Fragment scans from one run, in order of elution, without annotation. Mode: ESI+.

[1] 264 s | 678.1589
<peaks>
  254.1492; 7
  271.0603; 5
  323.2079; 10
  351.2024; 25
  352.2044; 5
  369.2139; 9
  466.2650; 100
  467.2687; 22
  468.2708; 4
  563.3536; 8
  676.3419; 6
</peaks>

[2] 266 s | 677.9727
<peaks>
  323.2075; 9
  351.2024; 25
  352.2053; 5
  369.2129; 12
  466.2650; 100
  467.2672; 24
  468.2699; 5
  563.3519; 9
  676.3453; 4
</peaks>

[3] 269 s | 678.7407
<peaks>
  254.1487; 9
  323.2078; 11
  351.2025; 32
  352.2074; 7
  369.2120; 8
  466.2646; 100
  467.2675; 23
  468.2694; 6
  563.3539; 13
  564.3557; 5
</peaks>

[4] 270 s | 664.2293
<peaks>
  199.1080; 18
  211.1435; 9
  221.1286; 9
  227.1027; 22
  249.1230; 12
  259.0930; 10
  266.1233; 10
  280.1289; 11
  340.1875; 13
  356.1444; 32
  417.2103; 17
  417.7108; 11
  429.7191; 9
  455.2122; 26
  458.7275; 20
  467.7339; 21
  468.2369; 11
  469.2281; 15
  500.2255; 11
  515.2715; 12
  518.2349; 29
  524.2780; 16
  524.7762; 10
  527.2702; 9
  541.2671; 9
  568.2968; 17
  591.3099; 10
  598.2908; 19
  598.7838; 20
  599.2849; 13
  607.2960; 100
  607.7967; 72
  608.2979; 30
  608.8000; 9
  646.2917; 12
  655.3282; 14
</peaks>

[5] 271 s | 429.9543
<peaks>
  181.1057; 5
  183.1500; 5
  209.1028; 7
  215.1393; 26
  216.1422; 6
  221.1045; 21
  222.1077; 7
  227.1137; 100
  228.1164; 13
  231.1122; 8
  233.1649; 19
  234.1663; 6
  239.1158; 18
  243.1334; 10
  245.1684; 5
  249.0996; 22
  249.1238; 45
  250.0826; 15
  250.1250; 6
  259.1070; 5
  261.1596; 10
  262.1622; 6
  267.1091; 35
  268.1130; 6
  271.0590; 5
  277.1178; 23
  278.1213; 6
  295.0637; 6
  295.1041; 5
  338.1455; 18
  339.1443; 5
  356.1555; 32
  372.1880; 6
  380.1914; 8
  390.2021; 16
</peaks>

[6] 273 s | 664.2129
<peaks>
  183.1493; 9
  199.1092; 13
  211.1437; 11
  227.1028; 22
  239.1136; 11
  259.0917; 8
  280.1290; 11
  340.1867; 8
  356.1447; 26
  417.2090; 11
  417.7133; 8
  455.2113; 22
  458.7297; 13
  467.7335; 15
  468.2379; 14
  469.2284; 13
  473.7532; 11
  518.2352; 22
  524.2758; 22
  524.7803; 13
  541.2676; 10
  541.7687; 8
  568.2964; 18
  569.3023; 10
  583.8115; 9
  597.8104; 9
  598.2914; 16
  598.7892; 15
  599.2876; 12
  607.2952; 100
  607.7965; 68
  608.2980; 22
  608.7980; 9
  646.2932; 12
  654.8304; 11
  655.3292; 8
</peaks>

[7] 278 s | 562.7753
<peaks>
  187.1080; 100
  188.1107; 9
  201.1231; 15
  217.1346; 9
  229.1186; 30
  230.1218; 7
  235.1069; 5
  245.1293; 13
  326.1697; 6
  330.1815; 7
  334.1756; 44
  335.1787; 11
  376.1850; 10
  388.1499; 5
  427.2347; 5
  552.2867; 7
</peaks>

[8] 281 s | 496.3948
<peaks>
  198.1253; 10
  209.0927; 12
  213.1601; 13
  215.1393; 22
  225.1283; 9
  226.1193; 45
  228.1332; 18
  231.0991; 14
  231.1710; 30
  235.1444; 63
  236.1473; 23
  243.1447; 48
  249.1240; 100
  250.1273; 21
  259.0928; 38
  263.1400; 29
  264.1408; 17
  277.1184; 83
  278.1246; 14
  286.1753; 17
  324.2021; 10
  339.1671; 11
  339.2017; 16
  342.2136; 25
  356.2285; 13
  359.2648; 25
  370.2092; 11
  372.1742; 13
  372.6836; 11
  406.1607; 33
  407.1621; 10
  450.2354; 15
  454.5015; 14
  454.7569; 11
  455.2981; 18
  472.2646; 19
</peaks>

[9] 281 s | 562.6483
<peaks>
  187.1077; 100
  188.1123; 9
  201.1249; 14
  217.1344; 12
  228.1348; 7
  229.1187; 27
  230.1180; 8
  235.1079; 8
  245.1286; 12
  292.6791; 6
  295.0575; 6
  313.2238; 7
  330.1794; 9
  334.1748; 38
  335.1802; 15
  360.1585; 8
  376.1851; 10
  382.1754; 6
  527.2801; 7
  527.3280; 9
</peaks>

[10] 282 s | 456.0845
<peaks>
  169.0972; 24
  175.1177; 11
  183.1498; 9
  187.1440; 21
  197.1294; 33
  211.1449; 13
  215.1389; 33
  216.1442; 13
  229.1567; 9
  243.1438; 11
  244.1321; 8
  253.1655; 16
  270.1695; 13
  282.1815; 34
  284.1635; 9
  286.1501; 54
  292.6804; 100
  292.7475; 8
  293.1821; 26
  295.0583; 12
  296.1607; 7
  303.1788; 11
  310.2134; 15
  325.1176; 17
  342.1448; 8
  359.2385; 32
  393.2594; 8
  396.2601; 8
  399.2381; 14
  416.2609; 13
  417.2651; 10
  421.2555; 25
  436.7323; 33
  438.2802; 29
  439.2662; 10
</peaks>

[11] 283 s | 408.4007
<peaks>
  166.0862; 25
  167.0915; 6
  186.0914; 10
  197.1292; 19
  198.1136; 9
  225.1244; 25
  232.0954; 10
  233.1654; 6
  243.1341; 100
  244.1377; 16
  261.1425; 4
  279.1706; 89
  280.1742; 12
  281.1768; 4
  345.1797; 16
  346.1835; 5
  390.2034; 10
  391.1880; 10
  392.1885; 4
  396.2275; 4
</peaks>

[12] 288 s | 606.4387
<peaks>
  169.0996; 10
  199.1081; 13
  211.1439; 6
  219.1495; 20
  220.1539; 5
  227.1030; 27
  239.1138; 6
  244.1294; 100
  245.1327; 25
  246.1356; 5
  247.1444; 44
  248.1483; 10
  277.1180; 17
  295.1301; 9
  311.1708; 7
  356.1445; 9
  357.2119; 10
  374.1709; 7
  386.1812; 10
  392.1811; 55
  404.1944; 6
  417.2103; 5
  455.2125; 8
  467.7288; 6
  468.2338; 5
  473.7523; 5
  541.2665; 15
  541.7712; 8
  542.2900; 9
  542.5380; 7
  542.7858; 9
  550.2735; 30
  550.7759; 17
  551.2776; 10
  568.2986; 6
  603.3479; 7
</peaks>

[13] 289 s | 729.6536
<peaks>
  169.1319; 17
  197.1303; 15
  199.1073; 14
  213.1603; 10
  228.1334; 11
  229.1556; 13
  244.1329; 13
  256.1284; 27
  258.1418; 13
  273.1573; 10
  276.1320; 18
  298.1769; 15
  314.1334; 11
  327.2016; 52
  329.1781; 12
  337.1891; 11
  355.1976; 100
  356.2000; 32
  408.2237; 14
  426.2326; 44
  426.2689; 57
  427.2345; 15
  427.2754; 18
  454.2651; 83
  455.2663; 20
  497.3072; 15
  525.3015; 66
  533.2714; 11
  565.2872; 12
  570.2684; 25
  630.3218; 51
  631.3251; 14
  655.2961; 16
  673.8330; 10
  711.3823; 14
  712.3859; 16
</peaks>

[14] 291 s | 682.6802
<peaks>
  227.1034; 10
  228.1349; 54
  229.1375; 9
  254.1517; 7
  257.1255; 14
  299.1715; 100
  300.1566; 11
  300.1750; 15
  356.1431; 20
  357.1469; 11
  367.1733; 14
  367.2353; 12
  380.8843; 10
  381.2169; 9
  384.2585; 7
  385.1805; 6
  412.2535; 10
  427.2167; 8
  455.2107; 22
  459.9053; 9
  476.7383; 22
  477.2400; 15
  498.2640; 13
  525.6255; 13
  525.9622; 12
  533.2812; 11
  533.7736; 7
  553.3065; 6
  558.0310; 7
  562.5422; 7
  568.2935; 9
  609.3171; 7
  622.3191; 7
  639.3422; 8
  653.3387; 6
  658.3597; 6
</peaks>

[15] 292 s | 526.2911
<peaks>
  169.1342; 24
  185.1283; 33
  191.1189; 30
  197.1278; 51
  198.1333; 17
  199.1082; 24
  209.0930; 17
  217.1337; 19
  226.1198; 47
  227.1023; 72
  233.1288; 31
  243.1454; 52
  245.1299; 19
  253.1188; 26
  261.1235; 32
  265.1538; 16
  269.1622; 17
  277.1202; 30
  294.1551; 42
  298.2150; 17
  311.1752; 36
  313.1558; 19
  347.1927; 43
  358.6998; 17
  362.2091; 26
  363.2099; 22
  372.6992; 34
  374.1705; 50
  375.1711; 21
  417.2238; 100
  417.7276; 36
  422.2424; 18
  439.2663; 24
  441.2246; 17
  484.2547; 20
  513.2753; 29
</peaks>

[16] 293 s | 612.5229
<peaks>
  223.1078; 31
  242.1516; 14
  249.1599; 100
  250.1625; 21
  257.1246; 11
  277.1548; 73
  278.1577; 19
  370.2058; 9
  371.2044; 12
  390.2385; 14
  408.7218; 10
  417.7283; 11
  424.2246; 11
  442.2370; 9
  444.7520; 12
  464.2212; 10
  474.2655; 14
  482.2346; 14
  484.2437; 10
  484.2861; 9
  487.2929; 12
  500.2652; 37
  500.5985; 18
  500.9343; 9
  521.3027; 10
  525.6277; 36
  525.9608; 25
  526.2779; 25
  526.7776; 20
  527.2766; 11
  533.7717; 14
  541.8071; 10
  547.2818; 10
  578.3268; 30
  579.3291; 13
  595.3219; 13
</peaks>

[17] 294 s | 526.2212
<peaks>
  191.1183; 37
  199.1081; 31
  201.0876; 20
  219.1125; 21
  227.1029; 100
  228.1051; 8
  233.1653; 9
  240.1351; 11
  242.1872; 19
  249.1233; 18
  277.1182; 26
  286.1403; 6
  311.1722; 7
  347.1920; 43
  348.1956; 7
  358.7015; 8
  363.6938; 10
  371.2275; 9
  372.6996; 29
  373.2017; 14
  374.1707; 84
  375.1739; 17
  381.7054; 10
  389.2518; 8
  390.2029; 7
  408.2187; 12
  408.7151; 7
  417.2239; 98
  417.7251; 49
  418.2264; 21
  452.7417; 6
  459.2593; 9
  460.2748; 15
  487.2542; 22
  488.2587; 6
  518.2977; 12
</peaks>

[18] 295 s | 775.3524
<peaks>
  185.1655; 19
  199.1445; 4
  213.1598; 65
  214.1637; 6
  267.2045; 4
  310.2140; 4
  312.2280; 100
  313.2310; 26
  325.1864; 8
  326.1844; 5
  326.2457; 5
  397.3177; 7
  417.2217; 4
  425.3106; 19
  426.3168; 6
  464.7082; 5
  514.2618; 5
  554.2557; 10
  562.7684; 82
  563.2699; 57
  563.7722; 15
  564.2720; 5
  571.2824; 13
  572.2908; 9
  619.3112; 43
  619.8123; 21
  620.3166; 10
  668.8457; 9
  669.3461; 7
  686.3072; 15
  687.3148; 4
</peaks>

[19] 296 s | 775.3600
<peaks>
  185.1655; 13
  213.1597; 98
  214.1613; 7
  310.2110; 10
  312.2278; 100
  313.2321; 22
  325.1867; 7
  382.2024; 7
  397.3174; 12
  425.3102; 17
  427.2291; 8
  480.2428; 9
  480.7485; 7
  515.7789; 8
  516.9509; 11
  526.2758; 32
  526.7784; 17
  529.2746; 9
  541.8166; 7
  543.9685; 14
  548.6270; 8
  562.7685; 75
  563.2676; 59
  563.7680; 17
  564.2639; 9
  571.2828; 9
  590.8173; 9
  591.3158; 8
  619.3111; 36
  619.8096; 22
  620.8142; 7
  626.3378; 8
  637.8408; 7
  668.8459; 10
  669.3402; 11
  686.3080; 11
</peaks>

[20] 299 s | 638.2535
<peaks>
  197.1276; 29
  199.1094; 23
  213.1234; 38
  227.1120; 22
  229.1192; 26
  245.1339; 28
  249.1250; 31
  254.1506; 23
  274.1375; 100
  277.1194; 24
  283.0628; 29
  295.1396; 23
  309.1774; 25
  312.2267; 36
  326.2094; 23
  355.1987; 27
  452.2093; 28
  486.2470; 32
  497.3117; 25
  502.2986; 32
  507.2917; 24
  514.2682; 24
  528.2850; 24
  534.7800; 34
  535.2763; 50
  539.2968; 36
  604.8208; 53
  605.3243; 56
  631.8298; 32
  635.3545; 25
</peaks>

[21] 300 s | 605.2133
<peaks>
  185.1635; 36
  211.1459; 36
  219.1507; 37
  233.1282; 50
  244.1259; 34
  247.1442; 40
  263.1377; 68
  309.1764; 45
  378.2328; 34
  392.1812; 53
  396.2085; 41
  433.7143; 41
  450.7360; 72
  451.2331; 37
  475.2495; 35
  490.7500; 75
  491.2490; 71
  491.7510; 57
  493.2596; 53
  499.2600; 100
  499.7610; 57
</peaks>

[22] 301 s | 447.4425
<peaks>
  169.0972; 23
  203.1395; 13
  217.1335; 35
  218.1369; 8
  245.1291; 29
  246.1335; 5
  300.1913; 100
  301.1950; 19
  316.1651; 14
  420.7638; 7
  429.2383; 6
</peaks>

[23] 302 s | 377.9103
<peaks>
  219.1493; 100
  220.1520; 14
  231.1699; 18
  247.1437; 10
  300.1929; 7
</peaks>

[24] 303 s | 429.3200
<peaks>
  185.1026; 19
  195.1127; 11
  212.1388; 15
  213.1233; 74
  214.1268; 20
  217.1339; 81
  218.1360; 10
  229.1382; 9
  237.1347; 20
  245.1288; 21
  246.1317; 8
  254.1610; 100
  282.1578; 13
  283.0605; 13
  352.1960; 27
  358.7256; 9
  359.2144; 10
  369.2258; 24
  370.2249; 10
  373.2297; 10
  384.2025; 12
  401.2268; 35
</peaks>

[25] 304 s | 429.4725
<peaks>
  185.1044; 17
  194.1293; 15
  195.1142; 14
  196.1176; 9
  212.1403; 9
  213.1236; 72
  217.1334; 100
  218.1379; 8
  237.1350; 31
  245.1286; 38
  254.1616; 81
  255.1623; 9
  282.1575; 10
  307.1802; 9
  352.1971; 25
  355.7069; 10
  359.2089; 9
  369.2240; 34
  370.2298; 9
  373.2314; 11
  383.2168; 16
  384.2017; 12
  401.2287; 46
  402.2303; 11
  408.7341; 12
</peaks>

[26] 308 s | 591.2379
<peaks>
  169.1336; 17
  197.1288; 54
  198.1331; 6
  199.1432; 5
  211.1440; 4
  217.1366; 32
  245.1322; 16
  249.1269; 20
  342.1839; 9
  346.1793; 100
  347.1826; 18
  348.1771; 6
  382.1906; 7
  459.2619; 9
  495.2724; 5
</peaks>

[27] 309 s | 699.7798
<peaks>
  199.1084; 8
  227.1031; 17
  280.1287; 4
  356.1451; 21
  357.1476; 4
  417.2100; 6
  445.7251; 4
  455.2117; 15
  458.7283; 8
  467.7332; 9
  468.2357; 9
  518.2341; 10
  532.2624; 4
  536.2752; 7
  536.7769; 4
  541.2681; 9
  541.7701; 4
  568.2958; 5
  598.2899; 11
  598.7847; 13
  599.2854; 7
  607.2955; 100
  607.7969; 76
  608.2977; 27
  608.7987; 10
  646.2932; 7
  696.3540; 4
</peaks>

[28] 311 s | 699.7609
<peaks>
  199.1082; 9
  227.1031; 18
  356.1447; 19
  357.1498; 4
  417.2106; 6
  453.7375; 5
  455.2133; 13
  456.2149; 5
  458.7288; 7
  467.7339; 15
  468.2356; 8
  518.2354; 12
  532.2595; 7
  536.2730; 9
  541.2695; 8
  541.7691; 5
  558.2957; 4
  568.2945; 6
  598.2885; 13
  598.7878; 15
  599.2865; 6
  601.3677; 5
  607.2957; 100
  607.7968; 74
  608.2982; 21
  608.7985; 6
  609.3000; 4
  629.2709; 5
  646.2894; 5
  663.8333; 5
  664.3310; 5
  666.3694; 4
  696.3534; 6
</peaks>

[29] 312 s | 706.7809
<peaks>
  185.1657; 18
  203.1395; 33
  213.1607; 46
  216.0980; 42
  228.1351; 24
  258.1078; 36
  282.1831; 17
  295.1396; 27
  311.1703; 22
  313.1512; 57
  329.1821; 59
  332.1816; 22
  357.1764; 16
  371.1913; 18
  410.2382; 47
  412.2193; 36
  413.2224; 17
  418.2359; 27
  428.2495; 100
  429.2488; 25
  442.2650; 22
  470.2625; 17
  476.7744; 16
  513.3371; 23
  525.3021; 17
  540.2768; 51
  541.2729; 19
  541.3333; 86
  542.3347; 32
  605.8271; 18
  607.2947; 29
  607.7991; 19
  615.3100; 19
  641.3252; 17
  669.3196; 82
  670.3225; 32
</peaks>

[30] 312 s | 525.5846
<peaks>
  211.1454; 4
  217.1371; 7
  223.1559; 12
  224.1632; 5
  226.1201; 6
  229.1545; 76
  230.1592; 9
  235.1103; 6
  251.1497; 16
  263.1022; 8
  263.1421; 4
  279.1457; 11
  283.0591; 5
  304.1484; 5
  309.1531; 7
  314.6842; 5
  327.1672; 6
  338.2013; 4
  339.2026; 5
  347.1563; 5
  364.1791; 10
  364.2364; 5
  382.1898; 100
  383.1933; 26
  384.1903; 5
  392.2289; 6
  411.2268; 6
  467.2780; 9
  495.2735; 45
  496.2755; 8
</peaks>

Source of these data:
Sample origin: Sorangium cellulosum
Acquired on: maXis 4G
Study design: Method development for SPL-MS2, a data acquisition approach for LC-MS2 of myxobacterial extracts, compared with standard auto-MS2. Two Sorangium cellulosum strains were grown in several media, and extracts pooled from three biological replicates were measured in technical triplicate, together with medium blanks.
Sample: method: SPL-MS2; extract: culture extract; medium: A medium; strain: So ceGT47
Data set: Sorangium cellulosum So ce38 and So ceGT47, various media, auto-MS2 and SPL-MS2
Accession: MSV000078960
